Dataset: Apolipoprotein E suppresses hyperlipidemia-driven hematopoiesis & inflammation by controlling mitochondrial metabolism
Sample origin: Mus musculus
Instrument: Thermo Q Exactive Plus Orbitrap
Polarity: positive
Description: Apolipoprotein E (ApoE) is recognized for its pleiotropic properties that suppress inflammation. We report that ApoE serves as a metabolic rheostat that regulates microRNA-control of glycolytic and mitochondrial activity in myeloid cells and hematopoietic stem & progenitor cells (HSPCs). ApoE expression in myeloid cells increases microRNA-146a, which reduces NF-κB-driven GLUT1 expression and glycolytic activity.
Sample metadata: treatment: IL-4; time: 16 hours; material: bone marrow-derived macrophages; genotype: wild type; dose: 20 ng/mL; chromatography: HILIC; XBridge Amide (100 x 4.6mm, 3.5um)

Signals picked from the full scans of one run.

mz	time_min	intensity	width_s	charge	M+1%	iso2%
246.2064	3.25	2.5e5	10	-	-	-
353.2301	3.25	2.5e5	8	-	-	-
369.2034	3.25	2.2e5	12	-	-	-
317.2318	3.25	2.1e5	10	-	-	-
377.2142	3.25	2.0e5	8	-	-	-
143.1066	3.25	1.9e5	18	-	-	-
285.1803	3.25	1.8e5	7	-	-	-
260.2222	3.25	1.7e5	8	-	-	-
279.2165	3.28	1.3e6	10	-	-	-
277.2373	3.28	1.1e6	8	-	-	-
218.1539	3.28	1.1e6	8	-	-	-
268.1391	3.28	8.7e5	8	-	-	-
230.1387	3.28	8.5e5	10	-	-	-
274.2014	3.28	6.9e5	12	-	-	-
243.1591	3.28	6.6e5	12	-	-	-
252.2170	3.28	6.3e5	7	-	-	-
312.1651	3.28	6.2e5	8	-	-	-
101.0597	3.28	5.6e5	10	-	-	-
301.1989	3.28	5.0e5	10	-	-	-
299.2205	3.28	4.5e5	17	-	-	-
288.2533	3.28	4.3e5	18	-	-	-
328.1753	3.28	4.3e5	8	-	-	-
257.1744	3.28	4.2e5	12	-	-	-
320.2065	3.28	3.9e5	8	-	-	-
295.1305	3.28	3.7e5	12	-	-	-
235.1905	3.28	3.6e5	8	-	-	-
276.1806	3.28	3.5e5	8	-	-	-
205.1435	3.28	3.5e5	7	-	-	-
315.1918	3.28	3.4e5	17	-	-	-
213.1121	3.28	3.3e5	9	-	-	-
312.2531	3.28	3.3e5	10	-	-	-
259.2268	3.28	3.1e5	7	-	-	-
279.0930	3.28	3.1e5	8	-	-	-
169.0859	3.28	2.6e5	8	-	-	-
279.1566	3.28	2.4e5	9	-	-	-
341.1353	3.28	2.4e5	13	-	-	-
311.1617	3.28	2.2e5	13	-	-	-
308.2429	3.28	2.1e5	10	-	-	-
285.1679	3.28	2.0e5	22	-	-	-
185.1172	3.28	1.6e5	8	-	-	-
123.1168	3.28	1.6e5	30	-	-	-
325.1613	3.28	1.6e5	13	-	-	-
296.2066	3.31	1.3e6	10	-	-	-
273.1100	3.31	1.3e6	7	-	-	-
324.2378	3.31	1.1e6	12	-	-	-
287.2216	3.31	9.3e5	13	1	15	-
501.2892	3.31	8.5e5	8	-	-	-
329.1933	3.31	8.3e5	9	-	-	-
257.1359	3.31	8.2e5	7	-	-	-
279.1802	3.31	6.2e5	10	-	-	-
207.1743	3.31	5.7e5	12	-	-	-
317.1358	3.31	5.6e5	10	-	-	-
345.1671	3.31	5.5e5	10	-	-	-
260.1858	3.31	5.1e5	12	-	-	-
320.2429	3.31	4.9e5	15	-	-	-
301.1620	3.31	4.5e5	12	-	-	-
197.1536	3.31	4.5e5	10	-	-	-
333.1308	3.31	3.7e5	9	-	-	-
239.1640	3.31	3.6e5	12	-	-	-
309.2033	3.31	3.6e5	13	-	-	-
349.1046	3.31	3.5e5	9	-	-	-
347.2024	3.31	3.4e5	15	-	-	-
442.3371	3.31	3.4e5	7	-	-	-
276.2169	3.31	3.0e5	12	-	-	-
215.1642	3.31	2.9e5	9	-	-	-
341.1721	3.31	2.8e5	12	-	-	-
325.1978	3.31	2.8e5	15	-	-	-
306.2275	3.31	2.6e5	15	-	-	-
259.1540	3.31	2.5e5	7	-	-	-
293.1381	3.31	2.4e5	9	-	-	-
256.1908	3.31	2.3e5	19	-	-	-
295.1883	3.31	2.3e5	13	-	-	-
333.2634	3.31	1.9e5	9	-	-	-
304.1583	3.31	1.9e5	7	-	-	-
262.1651	3.31	1.8e5	7	-	-	-
289.2007	3.31	1.7e5	10	-	-	-
285.1097	3.31	1.7e5	17	-	-	-
327.1567	3.31	1.7e5	14	-	-	-
137.1325	3.31	1.4e5	9	-	-	-
282.2274	3.33	1.4e6	9	-	-	-
275.0891	3.33	1.3e6	9	-	-	-
263.2218	3.33	1.1e6	10	-	-	-
265.2009	3.33	1.1e6	17	-	-	-
216.1230	3.33	6.7e5	9	-	-	-
259.1153	3.33	6.5e5	9	-	-	-
287.1830	3.33	5.7e5	17	-	-	-
303.1565	3.33	5.5e5	10	-	-	-
273.2059	3.33	5.1e5	15	-	-	-
225.1484	3.33	4.6e5	10	-	-	-
441.1304	3.33	4.5e5	15	-	-	-
325.1772	3.33	4.5e5	13	-	-	-
292.2119	3.33	4.0e5	12	-	-	-
301.1771	3.33	3.6e5	12	-	-	-
245.2111	3.33	3.5e5	9	-	-	-
281.1149	3.33	3.3e5	10	-	-	-
403.1743	3.33	3.2e5	17	-	-	-
252.1359	3.33	3.1e5	18	-	-	-
288.1804	3.33	3.0e5	22	-	-	-
236.1622	3.33	2.7e5	10	-	-	-
357.2036	3.33	2.4e5	15	-	-	-
230.2114	3.33	2.3e5	7	-	-	-
313.1409	3.33	2.0e5	13	-	-	-
345.2743	3.33	2.0e5	9	-	-	-
275.1852	3.33	2.0e5	12	-	-	-
281.1725	3.33	1.9e5	17	-	-	-
265.1411	3.33	1.9e5	9	-	-	-
280.1752	3.33	1.9e5	12	-	-	-
297.1671	3.33	1.8e5	10	-	-	-
311.1828	3.33	1.8e5	10	-	-	-
110.0713	3.33	1.6e5	22	-	-	-
125.0822	3.33	1.6e5	13	-	-	-
309.1098	3.33	1.5e5	8	-	-	-
388.3050	3.33	1.4e5	13	-	-	-
267.1575	3.33	1.4e5	15	-	-	-
339.2517	3.33	1.4e5	7	-	-	-
389.2506	3.36	1.1e6	8	-	-	-
298.2222	3.36	1.1e6	8	-	-	-
420.2012	3.36	1.0e6	10	1	24	-
244.1908	3.36	8.8e5	8	-	-	-
384.2951	3.36	8.6e5	8	-	-	-
200.1645	3.36	6.4e5	13	-	-	-
204.1382	3.36	5.7e5	7	-	-	-
405.2243	3.36	4.9e5	8	-	-	-
242.1752	3.36	4.3e5	12	-	-	-
238.1650	3.36	4.2e5	8	-	-	-
319.1514	3.36	4.1e5	8	-	-	-
341.2290	3.36	4.0e5	15	-	-	-
359.1639	3.36	3.6e5	12	-	-	-
259.1906	3.36	3.4e5	20	-	-	-
246.1700	3.36	3.3e5	12	-	-	-
202.1073	3.36	2.5e5	7	-	-	-
183.1379	3.36	2.5e5	12	-	-	-
221.1384	3.36	2.5e5	8	-	-	-
259.0944	3.36	2.5e5	8	-	-	-
238.1205	3.36	2.1e5	7	-	-	-
250.2014	3.36	2.1e5	7	-	-	-
283.1177	3.36	1.6e5	20	-	-	-
323.1828	3.36	1.2e5	17	-	-	-
172.0968	3.36	1.2e5	15	-	-	-
425.1569	3.36	1.1e5	8	-	-	-
231.1590	3.39	9.6e5	10	-	-	-
345.1879	3.39	5.1e5	10	-	-	-
151.0964	3.39	4.8e5	8	-	-	-
356.2613	3.39	4.7e5	7	-	-	-
327.2142	3.39	4.5e5	18	-	-	-
319.2476	3.39	4.4e5	12	-	-	-
250.1203	3.39	4.2e5	7	-	-	-
361.1619	3.39	4.0e5	10	-	-	-
345.2244	3.39	3.7e5	13	-	-	-
221.1747	3.39	3.6e5	8	-	-	-
323.2424	3.39	3.1e5	8	-	-	-
115.0753	3.39	3.0e5	15	-	-	-
274.1648	3.39	2.8e5	10	-	-	-
358.2771	3.39	2.8e5	7	-	-	-
262.2013	3.39	2.4e5	17	-	-	-
211.1329	3.39	2.3e5	10	-	-	-
146.1651	3.39	2.1e5	15	-	-	-
361.1980	3.39	2.1e5	13	-	-	-
297.1461	3.39	2.0e5	17	-	-	-
300.2277	3.39	1.9e5	7	-	-	-
295.0940	3.39	1.8e5	7	-	-	-
299.1254	3.39	1.7e5	10	-	-	-
313.1618	3.39	1.7e5	17	-	-	-
325.1410	3.39	1.6e5	22	-	-	-
260.1490	3.39	1.5e5	8	-	-	-
201.1486	3.39	1.3e5	7	-	-	-
269.1363	3.39	1.2e5	8	-	-	-
303.1774	3.42	7.1e5	10	-	-	-
340.2326	3.42	5.7e5	10	-	-	-
373.2945	3.42	4.7e5	17	-	-	-
323.2061	3.42	3.7e5	8	-	-	-
278.1962	3.42	3.0e5	15	-	-	-
103.0751	3.42	2.8e5	8	-	-	-
261.1696	3.42	2.1e5	12	-	-	-
213.1849	3.42	2.1e5	8	-	-	-
133.0859	3.42	2.0e5	7	-	-	-
339.1565	3.42	1.8e5	25	-	-	-
411.2503	3.42	1.6e5	12	-	-	-
395.2765	3.42	1.5e5	12	-	-	-
283.1301	3.42	1.1e5	10	-	-	-
303.1199	3.45	1.4e6	8	-	-	-
287.1463	3.45	1.3e6	10	-	-	-
265.1645	3.45	9.1e5	8	-	-	-
186.1488	3.45	5.9e5	10	-	-	-
305.2319	3.45	4.7e5	10	-	-	-
281.2069	3.45	4.5e5	7	-	-	-
299.1614	3.45	3.5e5	10	-	-	-
216.1956	3.45	3.2e5	8	-	-	-
360.2739	3.45	3.1e5	12	-	-	-
182.0575	3.45	2.8e5	7	-	-	-
198.1488	3.45	2.6e5	8	-	-	-
325.2369	3.45	2.5e5	8	-	-	-
147.1014	3.45	2.3e5	8	-	-	-
331.1724	3.45	2.0e5	12	-	-	-
374.2888	3.45	2.0e5	12	-	-	-
70.0652	3.45	1.9e5	27	-	-	-
130.0862	3.45	1.8e5	15	-	-	-
234.1700	3.45	1.5e5	8	-	-	-
431.3471	3.45	1.5e5	7	-	-	-
197.1171	3.45	1.5e5	7	-	-	-
376.2691	3.45	1.5e5	12	-	-	-
114.8927	3.45	1.4e5	10	-	-	-
247.1538	3.48	1.3e6	8	-	-	-
330.2456	3.48	1.1e6	8	1	30	-
240.1934	3.48	6.8e5	10	-	-	-
234.1486	3.48	5.0e5	10	-	-	-
358.2949	3.48	4.3e5	12	-	-	-
224.1492	3.48	4.2e5	10	-	-	-
219.1128	3.48	3.6e5	8	-	-	-
207.1228	3.48	2.8e5	7	-	-	-
363.2497	3.48	1.7e5	8	-	-	-
245.0787	3.48	1.6e5	7	-	-	-
128.0706	3.48	1.5e5	27	-	-	-
100.0757	3.48	1.4e5	12	-	-	-
379.2239	3.48	1.4e5	10	-	-	-
165.1274	3.48	1.2e5	13	-	-	-
232.1542	3.48	1.2e5	10	-	-	-
172.1331	3.50	1.4e6	10	-	-	-
208.1542	3.50	1.4e6	8	-	-	-
191.1277	3.50	1.3e6	8	-	-	-
117.0910	3.50	1.1e6	8	-	-	-
175.1328	3.50	1.1e6	7	-	-	-
233.1746	3.50	7.2e5	7	-	-	-
229.0837	3.50	6.1e5	8	-	-	-
62.7953	3.50	5.1e5	8	-	-	-
213.1095	3.50	4.9e5	7	-	-	-
309.2378	3.50	4.6e5	7	-	-	-
321.2632	3.50	4.2e5	12	-	-	-
158.1175	3.50	3.2e5	20	-	-	-
343.2456	3.50	2.6e5	18	-	-	-
68.2906	3.50	2.6e5	7	-	-	-
371.1441	3.50	2.4e5	8	-	-	-
194.1150	3.50	2.4e5	7	-	-	-
349.2338	3.50	2.2e5	10	-	-	-
155.1065	3.50	2.2e5	20	-	-	-
135.1015	3.50	2.2e5	10	-	-	-
359.2189	3.50	2.1e5	17	-	-	-
402.2845	3.50	1.7e5	10	-	-	-
414.2696	3.50	1.7e5	13	-	-	-
210.0891	3.50	1.6e5	8	-	-	-
351.2138	3.50	1.5e5	18	-	-	-
340.2476	3.50	1.5e5	8	-	-	-
312.1554	3.50	1.4e5	12	-	-	-
347.1467	3.50	1.3e5	7	-	-	-
404.2997	3.50	1.1e5	7	-	-	-
210.1488	3.53	1.2e6	10	1	12	-
196.1696	3.53	7.5e5	8	-	-	-
346.2585	3.53	4.7e5	12	-	-	-
289.1278	3.53	4.6e5	8	-	-	-
250.1416	3.53	4.4e5	8	-	-	-
699.4032	3.53	4.1e5	7	-	-	-
317.1933	3.53	3.4e5	7	-	-	-
286.2124	3.53	3.4e5	8	-	-	-
344.2791	3.53	3.3e5	13	-	-	-
245.1747	3.53	3.0e5	17	-	-	-
253.0513	3.53	2.8e5	7	-	-	-
251.3385	3.53	2.8e5	7	-	-	-
326.2173	3.53	2.8e5	8	-	-	-
353.1723	3.53	2.8e5	10	-	-	-
335.2189	3.53	2.3e5	18	-	-	-
367.1878	3.53	2.1e5	17	-	-	-
97.0760	3.53	2.1e5	20	-	-	-
281.0895	3.53	2.1e5	18	-	-	-
328.2476	3.53	1.8e5	10	-	-	-
388.2689	3.53	1.8e5	21	-	-	-
365.2289	3.53	1.7e5	8	-	-	-
222.0051	3.53	1.7e5	15	-	-	-
248.1856	3.53	1.5e5	17	-	-	-
199.0390	3.53	1.5e5	15	-	-	-
182.0318	3.53	1.4e5	22	-	-	-
381.1678	3.53	1.3e5	7	-	-	-
416.3002	3.53	1.3e5	8	-	-	-
146.0811	3.53	1.1e5	7	-	-	-
184.1695	3.53	8.3e4	8	-	-	-
228.1594	3.56	1.4e6	7	-	-	-
882.5985	3.56	6.6e5	7	-	-	-
266.1151	3.56	5.6e5	7	-	-	-
60.0446	3.56	5.4e5	18	-	-	-
436.1962	3.56	4.6e5	12	-	-	-
312.2381	3.56	4.5e5	5	-	-	-
419.1696	3.56	4.2e5	13	-	-	-
611.3024	3.56	3.5e5	7	-	-	-
233.1382	3.56	3.0e5	5	-	-	-
273.1310	3.56	1.8e5	13	-	-	-
457.1256	3.56	1.7e5	12	-	-	-
854.5670	3.59	1.4e6	8	1	48	-
858.5999	3.59	1.3e6	7	1	50	-
88.2885	3.59	1.3e6	5	-	-	-
860.6147	3.59	1.2e6	7	1	43	-
816.5866	3.59	9.4e5	7	1	38	-
90.0653	3.59	8.7e5	5	-	-	-
862.6288	3.59	6.5e5	8	-	-	-
88.2869	3.59	6.4e5	5	-	-	-
864.6464	3.59	4.9e5	7	-	-	-
351.1931	3.59	4.6e5	16	-	-	-
90.0640	3.59	3.6e5	7	-	-	-
806.6013	3.59	3.4e5	7	1	75	-
88.3986	3.59	3.1e5	7	-	-	-
303.2166	3.59	2.2e5	25	-	-	-
260.2224	3.59	1.2e5	12	-	-	-
790.5723	3.61	1.6e6	8	1	49	-
85.3978	3.61	1.4e6	5	-	-	-
284.1704	3.61	1.3e6	8	-	-	-
846.5385	3.61	1.2e6	8	1	61	-
822.5977	3.61	1.1e6	7	1	50	-
848.5539	3.61	9.7e5	7	1	40	-
89.8403	3.61	9.1e5	7	-	-	-
820.5831	3.61	8.4e5	8	1	35	-
305.0997	3.61	7.2e5	7	-	-	-
372.3471	3.61	6.4e5	8	-	-	-
85.3963	3.61	6.2e5	5	-	-	-
90.1774	3.61	6.1e5	7	-	-	-
88.4001	3.61	6.0e5	7	-	-	-
844.5221	3.61	5.6e5	8	-	-	-
824.6124	3.61	5.2e5	7	1	69	-
828.5515	3.61	4.9e5	7	-	-	-
722.4529	3.61	2.5e5	10	-	-	-
90.1760	3.61	2.4e5	8	-	-	-
503.4571	3.61	2.1e5	7	-	-	-
129.1022	3.61	1.3e5	20	-	-	-
401.1587	3.61	1.2e5	15	-	-	-
772.6190	3.64	1.5e6	8	1	52	-
754.5717	3.64	1.5e6	8	1	60	-
778.5717	3.64	1.4e6	8	1	35	-
259.1516	3.64	1.4e6	10	-	-	-
275.1255	3.64	1.3e6	10	-	-	-
774.5421	3.64	1.1e6	8	1	65	-
89.9534	3.64	1.0e6	8	-	-	-
254.1963	3.64	8.9e5	8	-	-	-
87.0613	3.64	8.5e5	8	-	-	-
89.6180	3.64	8.1e5	7	-	-	-
764.5569	3.64	7.1e5	12	1	56	-
261.0735	3.64	6.8e5	8	-	-	-
223.1176	3.64	5.4e5	7	-	-	-
89.9518	3.64	4.4e5	8	-	-	-
328.1964	3.64	4.2e5	8	-	-	-
766.4782	3.64	2.0e5	10	-	-	-
195.1227	3.64	1.6e5	7	-	-	-
80.9931	3.64	1.2e5	20	-	-	-
88.5087	3.64	1.2e5	7	-	-	-
776.5565	3.67	1.3e6	10	1	55	-
778.5357	3.67	1.2e6	8	1	55	-
330.2637	3.67	1.1e6	13	1	18	-
742.5721	3.67	8.1e5	7	1	38	-
87.1752	3.67	7.0e5	8	-	-	-
87.5107	3.67	6.6e5	7	-	-	-
824.5526	3.67	6.3e5	7	1	58	-
800.6138	3.67	6.3e5	10	-	-	-
840.6174	3.67	6.0e5	7	1	49	-
344.3159	3.67	4.5e5	7	-	-	-
480.3088	3.67	4.5e5	7	-	-	-
332.2430	3.67	4.3e5	16	-	-	-
458.2962	3.67	3.5e5	10	-	-	-
87.2866	3.67	3.4e5	7	-	-	-
87.5095	3.67	3.0e5	7	-	-	-
730.5716	3.67	2.3e5	12	-	-	-
87.1730	3.67	2.1e5	7	-	-	-
187.1264	3.67	2.0e5	25	-	-	-
346.3316	3.67	1.9e5	20	-	-	-
792.5512	3.69	1.4e6	8	1	49	-
86.9496	3.69	1.1e6	7	-	-	-
712.5269	3.69	1.1e6	7	-	-	-
796.5239	3.69	9.6e5	7	-	-	-
716.5573	3.69	9.5e5	7	1	57	-
84.2832	3.69	8.7e5	7	-	-	-
790.5375	3.69	8.5e5	7	1	59	-
84.3961	3.69	8.4e5	7	-	-	-
738.5427	3.69	6.8e5	8	-	-	-
87.3976	3.69	5.7e5	10	-	-	-
84.6188	3.69	5.5e5	7	-	-	-
243.1339	3.69	2.0e5	27	-	-	-
82.9513	3.69	1.6e5	7	-	-	-
766.5355	3.72	1.5e6	5	1	60	-
728.5222	3.72	1.4e6	8	-	-	-
798.5371	3.72	1.3e6	7	1	50	-
81.3926	3.72	1.2e6	5	-	-	-
316.2482	3.72	1.0e6	7	-	-	-
318.2273	3.72	6.2e5	10	-	-	-
546.3489	3.72	6.1e5	10	-	-	-
374.2535	3.72	1.9e5	15	-	-	-
332.3313	3.75	1.5e6	5	-	-	-
323.1619	3.75	1.5e6	5	-	-	-
223.1540	3.75	9.8e5	5	-	-	-
285.2061	3.75	7.7e5	8	-	-	-
690.5438	3.75	6.5e5	13	-	-	-
468.1914	3.75	6.4e5	7	-	-	-
219.1743	3.75	5.3e5	7	-	-	-
267.1958	3.75	2.9e5	15	-	-	-
702.5400	3.75	2.7e5	12	-	-	-
251.2004	3.75	2.5e5	10	-	-	-
304.2119	3.75	2.3e5	10	-	-	-
332.2071	3.75	2.1e5	12	-	-	-
705.5554	3.78	2.2e5	13	-	-	-
654.0125	3.81	7.0e5	8	-	-	-
670.9784	3.81	6.2e5	10	-	-	-
685.5412	3.81	5.7e5	8	-	-	-
700.4400	3.81	5.5e5	10	-	-	-
695.4366	3.81	5.3e5	8	-	-	-
304.2999	3.81	5.3e5	7	-	-	-
685.7644	3.81	5.0e5	10	-	-	-
